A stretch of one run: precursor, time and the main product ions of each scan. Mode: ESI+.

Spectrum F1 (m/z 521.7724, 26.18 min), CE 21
| m/z | rel. int. |
|---|---|
| 101.0323 | 15 |
| 203.0853 | 100 |
| 292.7472 | 16 |
| 295.0189 | 17 |
| 330.8441 | 20 |
| 353.9420 | 18 |

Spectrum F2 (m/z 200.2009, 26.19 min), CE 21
| m/z | rel. int. |
|---|---|
| 140.1433 | 30 |
| 200.2009 | 100 |

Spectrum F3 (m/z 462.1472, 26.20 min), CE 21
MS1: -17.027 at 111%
| m/z | rel. int. |
|---|---|
| 107.0930 | 72 |
| 161.1054 | 72 |
| 169.1707 | 73 |
| 290.7755 | 100 |
| 336.7602 | 71 |
| 397.1763 | 71 |

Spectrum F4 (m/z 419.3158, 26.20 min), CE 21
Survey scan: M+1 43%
| m/z | rel. int. |
|---|---|
| 60.0499 | 72 |
| 65.7197 | 72 |
| 84.6507 | 79 |
| 91.4491 | 73 |
| 100.6935 | 73 |
| 181.9357 | 100 |
| 300.6474 | 78 |
| 364.3024 | 87 |

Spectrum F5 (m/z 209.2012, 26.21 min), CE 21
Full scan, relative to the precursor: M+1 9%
| m/z | rel. int. |
|---|---|
| 63.9030 | 1 |
| 82.9885 | 1 |
| 91.1151 | 1 |
| 104.0142 | 2 |
| 147.0727 | 1 |
| 191.1064 | 2 |
| 209.2011 | 100 |

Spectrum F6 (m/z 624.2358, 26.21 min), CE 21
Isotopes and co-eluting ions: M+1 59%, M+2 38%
| m/z | rel. int. |
|---|---|
| 71.0748 | 13 |
| 128.9772 | 15 |
| 203.0852 | 100 |
| 211.9398 | 15 |
| 221.0844 | 27 |
| 239.0954 | 27 |
| 624.2375 | 36 |

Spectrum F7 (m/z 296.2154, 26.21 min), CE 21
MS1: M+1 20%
| m/z | rel. int. |
|---|---|
| 81.8955 | 6 |
| 90.9766 | 17 |
| 125.1072 | 22 |
| 202.0775 | 35 |
| 202.8175 | 5 |
| 203.0850 | 5 |
| 207.1855 | 38 |
| 296.2151 | 100 |

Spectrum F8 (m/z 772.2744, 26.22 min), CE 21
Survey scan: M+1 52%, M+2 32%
| m/z | rel. int. |
|---|---|
| 120.9999 | 17 |
| 202.0776 | 100 |
| 225.0421 | 19 |
| 268.8027 | 17 |
| 287.3556 | 16 |
| 466.4670 | 18 |
| 772.2729 | 46 |

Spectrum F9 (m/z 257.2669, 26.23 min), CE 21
| m/z | rel. int. |
|---|---|
| 160.0379 | 6 |
| 202.0778 | 36 |
| 257.2669 | 100 |

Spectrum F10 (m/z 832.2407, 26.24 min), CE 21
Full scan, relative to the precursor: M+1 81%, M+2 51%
| m/z | rel. int. |
|---|---|
| 149.0448 | 10 |
| 158.0728 | 5 |
| 202.0774 | 25 |
| 203.0854 | 8 |
| 221.0851 | 10 |
| 239.0956 | 7 |
| 281.0512 | 8 |
| 299.0621 | 17 |
| 355.0699 | 59 |
| 359.0291 | 9 |
| 383.3092 | 5 |
| 400.7727 | 5 |
| 415.0349 | 8 |
| 529.0128 | 5 |
| 832.2383 | 100 |

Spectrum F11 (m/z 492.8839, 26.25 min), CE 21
| m/z | rel. int. |
|---|---|
| 73.0422 | 14 |
| 101.1394 | 16 |
| 102.1276 | 100 |
| 104.0644 | 15 |
| 118.8727 | 14 |
| 120.8550 | 17 |
| 158.9640 | 29 |
| 165.1708 | 14 |
| 181.1949 | 18 |
| 202.0776 | 76 |
| 402.7238 | 16 |
| 492.8827 | 18 |

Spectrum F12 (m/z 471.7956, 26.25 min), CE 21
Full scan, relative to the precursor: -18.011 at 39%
| m/z | rel. int. |
|---|---|
| 68.0858 | 20 |
| 105.9863 | 19 |
| 200.2118 | 18 |
| 202.0778 | 100 |
| 242.9838 | 19 |
| 267.9174 | 21 |
| 273.1324 | 18 |
| 325.9850 | 18 |
| 386.4375 | 20 |
| 392.7321 | 18 |
| 471.7952 | 27 |

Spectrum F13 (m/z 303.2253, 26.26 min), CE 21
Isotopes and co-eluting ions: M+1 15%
| m/z | rel. int. |
|---|---|
| 51.9879 | 26 |
| 52.0036 | 26 |
| 102.1276 | 100 |
| 145.0432 | 27 |
| 149.0990 | 28 |
| 228.0472 | 32 |
| 253.7615 | 31 |

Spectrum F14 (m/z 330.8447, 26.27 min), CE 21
| m/z | rel. int. |
|---|---|
| 87.9051 | 100 |
| 112.0748 | 88 |
| 158.0474 | 91 |
| 197.7966 | 87 |
| 297.1756 | 99 |

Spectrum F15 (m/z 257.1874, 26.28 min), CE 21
| m/z | rel. int. |
|---|---|
| 98.8828 | 9 |
| 195.0129 | 9 |
| 257.1875 | 100 |

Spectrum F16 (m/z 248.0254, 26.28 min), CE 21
| m/z | rel. int. |
|---|---|
| 50.0768 | 9 |
| 50.5526 | 9 |
| 52.2451 | 8 |
| 54.4920 | 8 |
| 60.4656 | 8 |
| 65.1587 | 9 |
| 89.5594 | 10 |
| 190.6186 | 10 |
| 201.6239 | 9 |
| 203.0854 | 100 |
| 248.0252 | 80 |

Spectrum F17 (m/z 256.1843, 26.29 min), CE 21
| m/z | rel. int. |
|---|---|
| 70.9351 | 1 |
| 75.0304 | 1 |
| 76.0630 | 1 |
| 115.0900 | 1 |
| 161.9443 | 1 |
| 174.0777 | 1 |
| 194.0093 | 9 |
| 203.0852 | 10 |
| 256.1841 | 100 |

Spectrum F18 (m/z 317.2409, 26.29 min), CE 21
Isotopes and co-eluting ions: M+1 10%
| m/z | rel. int. |
|---|---|
| 53.0503 | 19 |
| 102.1275 | 100 |
| 152.9119 | 19 |
| 299.1637 | 23 |

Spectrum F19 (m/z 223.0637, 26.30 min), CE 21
| m/z | rel. int. |
|---|---|
| 52.0088 | 15 |
| 72.9330 | 17 |
| 149.0234 | 26 |
| 223.0632 | 100 |

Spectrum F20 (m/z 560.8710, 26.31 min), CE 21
| m/z | rel. int. |
|---|---|
| 87.0611 | 65 |
| 158.9646 | 100 |
| 177.8491 | 67 |
| 234.1737 | 64 |

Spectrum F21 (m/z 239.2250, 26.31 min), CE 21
| m/z | rel. int. |
|---|---|
| 102.1277 | 40 |
| 173.9998 | 17 |
| 203.0849 | 100 |

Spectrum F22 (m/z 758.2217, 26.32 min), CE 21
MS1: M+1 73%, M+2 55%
| m/z | rel. int. |
|---|---|
| 95.0949 | 3 |
| 149.0449 | 12 |
| 221.0847 | 9 |
| 239.0952 | 6 |
| 281.0508 | 20 |
| 295.1021 | 4 |
| 299.0617 | 31 |
| 341.0184 | 10 |
| 344.9772 | 4 |
| 355.0705 | 12 |
| 359.0285 | 21 |
| 415.0371 | 16 |
| 429.0881 | 14 |
| 503.1065 | 16 |
| 583.7059 | 3 |
| 758.2216 | 100 |

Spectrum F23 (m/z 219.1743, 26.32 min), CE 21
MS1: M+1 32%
| m/z | rel. int. |
|---|---|
| 52.9977 | 4 |
| 101.9468 | 4 |
| 177.0915 | 7 |
| 219.1743 | 100 |

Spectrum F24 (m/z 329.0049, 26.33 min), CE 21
| m/z | rel. int. |
|---|---|
| 165.1633 | 91 |
| 230.2776 | 78 |
| 242.0634 | 80 |
| 252.9160 | 100 |
| 257.8634 | 97 |
| 278.1097 | 86 |
| 318.7000 | 97 |

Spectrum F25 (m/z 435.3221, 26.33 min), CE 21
| m/z | rel. int. |
|---|---|
| 68.8830 | 87 |
| 302.8051 | 85 |
| 318.7367 | 100 |
| 354.0830 | 99 |
| 394.0672 | 89 |

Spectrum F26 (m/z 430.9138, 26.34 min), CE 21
| m/z | rel. int. |
|---|---|
| 67.9828 | 25 |
| 69.0278 | 21 |
| 98.9842 | 37 |
| 147.0739 | 24 |
| 158.9642 | 100 |
| 180.7783 | 23 |
| 191.1488 | 24 |
| 195.1876 | 24 |
| 288.7552 | 26 |
| 336.2097 | 26 |

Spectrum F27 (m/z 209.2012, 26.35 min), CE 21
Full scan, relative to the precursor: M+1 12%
| m/z | rel. int. |
|---|---|
| 64.8912 | 1 |
| 117.0520 | 1 |
| 149.0231 | 2 |
| 202.9649 | 1 |
| 209.2012 | 100 |

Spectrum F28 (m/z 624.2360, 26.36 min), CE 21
| m/z | rel. int. |
|---|---|
| 77.0219 | 28 |
| 80.0879 | 33 |
| 115.9168 | 32 |
| 159.9722 | 31 |
| 221.0846 | 54 |
| 295.1040 | 52 |
| 304.0111 | 31 |
| 500.6089 | 34 |
| 624.2363 | 100 |

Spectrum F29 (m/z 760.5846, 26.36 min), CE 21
| m/z | rel. int. |
|---|---|
| 143.0178 | 22 |
| 149.0450 | 43 |
| 184.0737 | 86 |
| 258.0875 | 24 |
| 281.0507 | 36 |
| 283.0485 | 27 |
| 299.0624 | 100 |
| 301.0589 | 67 |
| 341.0179 | 33 |
| 355.0704 | 37 |
| 357.0671 | 34 |
| 359.0283 | 29 |
| 361.0258 | 36 |
| 417.0358 | 55 |
| 431.0854 | 38 |
| 505.1042 | 49 |
| 554.9783 | 25 |
| 760.5842 | 93 |

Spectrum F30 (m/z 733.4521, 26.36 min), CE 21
| m/z | rel. int. |
|---|---|
| 184.0734 | 100 |
| 218.9484 | 44 |
| 339.3470 | 50 |
| 424.4101 | 47 |
| 452.0275 | 49 |
| 600.1828 | 56 |

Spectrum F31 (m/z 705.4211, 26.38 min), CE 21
| m/z | rel. int. |
|---|---|
| 95.8588 | 17 |
| 107.0636 | 17 |
| 203.0860 | 100 |
| 232.1911 | 18 |
| 528.6882 | 21 |
| 530.0201 | 16 |
| 576.2869 | 18 |

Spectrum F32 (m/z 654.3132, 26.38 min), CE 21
| m/z | rel. int. |
|---|---|
| 71.2564 | 95 |
| 74.5631 | 84 |
| 131.1613 | 87 |
| 158.7409 | 100 |
| 183.0959 | 91 |
| 324.4533 | 97 |

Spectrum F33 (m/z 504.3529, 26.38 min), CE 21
| m/z | rel. int. |
|---|---|
| 56.0477 | 56 |
| 93.0695 | 56 |
| 102.1276 | 100 |
| 342.3803 | 59 |
| 396.1998 | 61 |

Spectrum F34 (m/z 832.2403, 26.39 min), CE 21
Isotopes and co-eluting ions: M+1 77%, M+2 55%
| m/z | rel. int. |
|---|---|
| 149.0443 | 7 |
| 186.8730 | 6 |
| 193.0134 | 6 |
| 221.0840 | 10 |
| 239.0951 | 9 |
| 243.0562 | 6 |
| 281.0518 | 9 |
| 285.0090 | 10 |
| 299.0621 | 24 |
| 353.2003 | 6 |
| 355.0706 | 67 |
| 359.0279 | 10 |
| 415.0366 | 13 |
| 491.6734 | 6 |
| 818.9882 | 6 |
| 832.2401 | 100 |

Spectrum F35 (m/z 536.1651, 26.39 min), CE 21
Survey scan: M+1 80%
| m/z | rel. int. |
|---|---|
| 67.0170 | 19 |
| 75.0760 | 16 |
| 90.0820 | 19 |
| 113.9632 | 17 |
| 203.0857 | 100 |
| 286.8692 | 18 |
| 299.0610 | 33 |
| 415.0361 | 26 |
| 513.8170 | 18 |
| 536.1655 | 40 |

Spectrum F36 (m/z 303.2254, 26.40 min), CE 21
| m/z | rel. int. |
|---|---|
| 102.1277 | 100 |
| 130.8659 | 24 |
| 142.9437 | 23 |
| 151.8903 | 24 |
| 237.1335 | 36 |
| 246.1584 | 24 |

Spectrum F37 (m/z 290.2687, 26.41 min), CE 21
| m/z | rel. int. |
|---|---|
| 70.0711 | 8 |
| 80.0371 | 9 |
| 85.9378 | 9 |
| 89.9524 | 8 |
| 108.9100 | 8 |
| 140.9398 | 7 |
| 203.0854 | 47 |
| 290.2692 | 100 |

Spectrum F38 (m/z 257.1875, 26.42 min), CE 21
| m/z | rel. int. |
|---|---|
| 60.0880 | 5 |
| 115.8653 | 4 |
| 133.8340 | 4 |
| 137.1582 | 4 |
| 161.1839 | 4 |
| 203.0851 | 25 |
| 231.9862 | 4 |
| 239.9221 | 4 |
| 257.1874 | 100 |

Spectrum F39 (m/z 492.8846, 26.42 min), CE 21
| m/z | rel. int. |
|---|---|
| 55.9764 | 4 |
| 102.1277 | 100 |
| 103.1311 | 8 |
| 134.8567 | 4 |
| 158.9642 | 14 |
| 203.0853 | 23 |
| 311.2150 | 4 |
| 359.3082 | 4 |
| 407.3222 | 3 |
| 492.8843 | 11 |

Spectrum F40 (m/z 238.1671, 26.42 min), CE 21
| m/z | rel. int. |
|---|---|
| 65.0655 | 6 |
| 68.9246 | 6 |
| 122.9291 | 7 |
| 131.0855 | 19 |
| 132.0889 | 14 |
| 196.0338 | 6 |
| 238.1669 | 100 |

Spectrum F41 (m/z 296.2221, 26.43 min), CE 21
| m/z | rel. int. |
|---|---|
| 57.9095 | 4 |
| 90.9766 | 6 |
| 125.1073 | 56 |
| 207.1856 | 100 |

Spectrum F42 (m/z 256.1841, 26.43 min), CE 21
| m/z | rel. int. |
|---|---|
| 88.0756 | 2 |
| 194.0091 | 11 |
| 256.1840 | 100 |

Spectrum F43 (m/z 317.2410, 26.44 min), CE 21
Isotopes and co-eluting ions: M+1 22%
| m/z | rel. int. |
|---|---|
| 62.9349 | 26 |
| 102.1276 | 100 |
| 115.0404 | 32 |
| 150.8799 | 27 |
| 154.0143 | 25 |
| 172.1017 | 31 |
| 299.1615 | 69 |

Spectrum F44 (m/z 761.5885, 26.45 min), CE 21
| m/z | rel. int. |
|---|---|
| 80.9249 | 16 |
| 97.8898 | 14 |
| 151.1304 | 14 |
| 172.9031 | 16 |
| 184.0734 | 100 |
| 185.0771 | 17 |
| 203.0857 | 30 |
| 263.1238 | 14 |
| 281.0511 | 23 |
| 282.3233 | 14 |
| 299.0610 | 18 |
| 300.0632 | 23 |
| 301.0584 | 21 |
| 322.2511 | 14 |
| 347.4177 | 14 |
| 761.5876 | 87 |

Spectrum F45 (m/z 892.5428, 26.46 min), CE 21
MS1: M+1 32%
| m/z | rel. int. |
|---|---|
| 95.1288 | 13 |
| 105.0700 | 16 |
| 179.9644 | 13 |
| 203.7688 | 12 |
| 251.2280 | 13 |
| 407.7382 | 14 |
| 592.3875 | 13 |
| 623.8232 | 14 |
| 756.5800 | 17 |
| 892.5406 | 100 |

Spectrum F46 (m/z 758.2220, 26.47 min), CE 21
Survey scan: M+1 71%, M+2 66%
| m/z | rel. int. |
|---|---|
| 149.0449 | 7 |
| 167.0551 | 4 |
| 184.0732 | 14 |
| 221.0845 | 10 |
| 225.0428 | 4 |
| 239.0954 | 6 |
| 281.0510 | 13 |
| 285.0099 | 4 |
| 295.1026 | 4 |
| 299.0615 | 32 |
| 323.1790 | 3 |
| 341.0182 | 9 |
| 355.0694 | 14 |
| 359.0288 | 13 |
| 415.0358 | 11 |
| 429.0882 | 12 |
| 451.0697 | 4 |
| 503.1058 | 13 |
| 758.2214 | 100 |

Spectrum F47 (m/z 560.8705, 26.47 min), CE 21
| m/z | rel. int. |
|---|---|
| 127.1393 | 25 |
| 127.1463 | 26 |
| 158.9641 | 100 |
| 163.0178 | 24 |
| 167.1963 | 23 |
| 288.9215 | 30 |
| 301.2006 | 32 |
| 424.8962 | 45 |
| 509.8756 | 37 |
| 518.1923 | 31 |
| 531.3512 | 31 |
| 560.8723 | 29 |

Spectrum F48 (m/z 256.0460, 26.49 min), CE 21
| m/z | rel. int. |
|---|---|
| 194.0091 | 63 |
| 256.0460 | 100 |

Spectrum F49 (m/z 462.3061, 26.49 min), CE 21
| m/z | rel. int. |
|---|---|
| 60.0808 | 100 |
| 137.8214 | 22 |
| 196.2012 | 19 |
| 218.8276 | 20 |
| 340.0010 | 21 |
| 381.4273 | 20 |
| 395.1409 | 22 |
| 444.6741 | 23 |

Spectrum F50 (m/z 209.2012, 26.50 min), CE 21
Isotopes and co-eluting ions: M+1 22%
| m/z | rel. int. |
|---|---|
| 149.0232 | 2 |
| 157.9903 | 1 |
| 195.7768 | 1 |
| 209.2011 | 100 |

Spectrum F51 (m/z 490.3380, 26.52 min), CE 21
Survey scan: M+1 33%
| m/z | rel. int. |
|---|---|
| 88.1122 | 100 |
| 97.9588 | 31 |
| 120.0277 | 31 |
| 202.0657 | 51 |
| 388.7596 | 35 |

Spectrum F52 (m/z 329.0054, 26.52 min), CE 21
| m/z | rel. int. |
|---|---|
| 75.0934 | 55 |
| 104.9163 | 69 |
| 120.0403 | 61 |
| 129.0182 | 100 |
| 185.0809 | 96 |
| 257.8026 | 60 |
| 324.3209 | 60 |

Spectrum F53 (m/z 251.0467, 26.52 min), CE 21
| m/z | rel. int. |
|---|---|
| 84.9337 | 4 |
| 98.9842 | 9 |
| 101.9479 | 4 |
| 109.0257 | 4 |
| 114.0033 | 4 |
| 174.9924 | 7 |
| 223.0747 | 9 |
| 232.0035 | 5 |
| 251.0466 | 100 |

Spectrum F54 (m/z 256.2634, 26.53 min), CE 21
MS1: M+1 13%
| m/z | rel. int. |
|---|---|
| 194.0092 | 4 |
| 256.2632 | 100 |

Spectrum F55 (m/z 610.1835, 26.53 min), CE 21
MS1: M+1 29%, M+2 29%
| m/z | rel. int. |
|---|---|
| 87.0795 | 9 |
| 105.0699 | 23 |
| 221.0844 | 16 |
| 221.8772 | 9 |
| 239.0954 | 11 |
| 276.0040 | 9 |
| 281.0512 | 9 |
| 281.9276 | 8 |
| 285.0089 | 13 |
| 355.0698 | 91 |
| 365.1840 | 10 |
| 429.4565 | 8 |
| 477.0018 | 9 |
| 601.3726 | 14 |
| 601.7784 | 8 |
| 610.1842 | 100 |

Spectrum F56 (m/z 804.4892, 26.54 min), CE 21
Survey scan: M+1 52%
| m/z | rel. int. |
|---|---|
| 86.0800 | 8 |
| 89.0597 | 17 |
| 96.1187 | 9 |
| 133.0860 | 12 |
| 157.8105 | 8 |
| 212.1322 | 10 |
| 254.1043 | 9 |
| 320.2664 | 7 |
| 322.1919 | 8 |
| 789.6365 | 9 |
| 804.4896 | 100 |

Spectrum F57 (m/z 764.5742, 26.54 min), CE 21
| m/z | rel. int. |
|---|---|
| 83.8956 | 22 |
| 87.8945 | 19 |
| 102.1277 | 100 |
| 124.8278 | 20 |
| 134.9614 | 19 |
| 187.9316 | 19 |
| 299.0781 | 21 |
| 373.2781 | 18 |
| 401.2184 | 20 |
| 764.5742 | 53 |

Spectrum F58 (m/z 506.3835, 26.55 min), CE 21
| m/z | rel. int. |
|---|---|
| 64.0053 | 76 |
| 127.1525 | 77 |
| 140.9366 | 75 |
| 185.2154 | 75 |
| 261.1511 | 79 |
| 295.0100 | 77 |
| 340.1912 | 88 |
| 344.0415 | 100 |
| 349.2651 | 78 |
| 407.4146 | 82 |
| 465.3065 | 78 |

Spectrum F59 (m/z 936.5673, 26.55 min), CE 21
| m/z | rel. int. |
|---|---|
| 105.0700 | 20 |
| 133.0859 | 20 |
| 199.1629 | 9 |
| 297.2959 | 9 |
| 373.2177 | 10 |
| 466.8113 | 9 |
| 571.6806 | 9 |
| 663.2974 | 9 |
| 936.5673 | 100 |

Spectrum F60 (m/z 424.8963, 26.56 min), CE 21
| m/z | rel. int. |
|---|---|
| 64.9774 | 21 |
| 87.9462 | 15 |
| 119.0399 | 14 |
| 157.9819 | 13 |
| 158.9638 | 100 |
| 239.1494 | 39 |
| 317.7556 | 13 |
| 365.1942 | 20 |
| 378.4305 | 14 |
| 424.8979 | 56 |

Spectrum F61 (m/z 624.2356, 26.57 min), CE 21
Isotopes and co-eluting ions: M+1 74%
| m/z | rel. int. |
|---|---|
| 128.9794 | 34 |
| 158.8485 | 33 |
| 221.0842 | 75 |
| 225.0430 | 36 |
| 239.0934 | 53 |
| 249.2832 | 39 |
| 618.8762 | 35 |
| 624.2349 | 100 |

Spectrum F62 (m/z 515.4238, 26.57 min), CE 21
| m/z | rel. int. |
|---|---|
| 81.8973 | 20 |
| 92.9295 | 20 |
| 98.8671 | 24 |
| 102.1277 | 100 |
| 108.0543 | 24 |
| 118.1293 | 20 |
| 126.1316 | 22 |
| 147.0340 | 20 |
| 201.9499 | 20 |
| 233.8436 | 22 |
| 338.9153 | 28 |
| 515.4228 | 34 |

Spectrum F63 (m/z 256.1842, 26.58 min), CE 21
| m/z | rel. int. |
|---|---|
| 194.0092 | 11 |
| 256.1841 | 100 |

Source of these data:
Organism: Homo sapiens; human cytomegalovirus
Mass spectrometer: Thermo Orbitrap Exploris 240
Sample: strain: primary human foreskin fibroblasts (HFF); method: positive mode, reversed phase C18; material: cultured primary fibroblast cells; time: 72 hours post infection; treatment: HCMV infection with vehicle (water); sample source: Primary human fibroblast cells (HFF)
Data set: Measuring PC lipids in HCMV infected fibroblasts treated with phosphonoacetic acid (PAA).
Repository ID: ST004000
